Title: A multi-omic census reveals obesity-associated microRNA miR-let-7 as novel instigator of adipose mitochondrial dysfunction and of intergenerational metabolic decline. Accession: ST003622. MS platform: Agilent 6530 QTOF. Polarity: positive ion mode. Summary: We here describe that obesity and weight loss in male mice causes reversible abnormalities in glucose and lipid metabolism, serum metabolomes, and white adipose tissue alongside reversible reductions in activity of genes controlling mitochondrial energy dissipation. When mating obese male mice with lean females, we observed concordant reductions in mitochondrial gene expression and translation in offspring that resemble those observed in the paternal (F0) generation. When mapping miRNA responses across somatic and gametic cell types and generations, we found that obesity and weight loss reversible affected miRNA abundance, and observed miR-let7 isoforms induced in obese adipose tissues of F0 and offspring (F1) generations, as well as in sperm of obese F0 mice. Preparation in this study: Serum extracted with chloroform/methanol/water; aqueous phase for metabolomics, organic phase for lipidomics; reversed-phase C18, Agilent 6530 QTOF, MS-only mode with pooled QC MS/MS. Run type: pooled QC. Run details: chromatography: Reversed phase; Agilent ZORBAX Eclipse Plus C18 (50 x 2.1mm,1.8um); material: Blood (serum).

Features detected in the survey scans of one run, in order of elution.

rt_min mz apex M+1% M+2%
1.46 161.002 9.4e2 - -
1.46 186.081 8.4e2 - -
1.46 134.041 7.7e2 - -
1.46 128.069 7.5e2 - -
1.47 420.197 7.9e2 - -
1.47 202.033 1.4e3 - -
1.47 130.526 8.3e2 - -
1.48 174.035 1.8e3 - -
1.48 202.176 1.7e3 - -
1.48 689.060 1.3e3 32 -
1.48 335.043 9.8e2 - -
1.48 415.078 9.8e2 - -
1.48 711.113 9.0e2 - -
1.48 334.047 4.3e3 25 -
1.48 657.122 4.3e3 33 -
1.48 355.076 2.4e3 - -
1.48 668.077 1.8e3 - -
1.48 666.078 1.2e3 - -
1.48 733.113 7.7e2 - -
1.49 651.109 4.1e3 34 27
1.49 326.059 3.2e3 - -
1.49 319.064 3.1e3 25 -
1.49 275.569 2.3e3 38 -
1.49 296.106 1.9e3 - -
1.49 139.050 1.7e3 - -
1.49 409.086 1.4e3 - -
1.49 179.048 1.4e3 - -
1.49 538.123 1.3e3 - -
1.49 177.032 1.3e3 - -
1.49 298.573 1.2e3 - -
1.49 625.138 1.1e3 34 -
1.49 269.569 9.2e2 - -
1.49 241.155 3.5e3 - -
1.49 242.113 2.0e3 - -
1.49 133.030 1.2e3 - -
1.49 197.055 9.7e2 - -
1.49 318.071 9.5e2 - -
1.49 381.089 7.5e2 - -
1.49 206.133 7.4e2 - -
1.49 735.093 7.3e2 - -
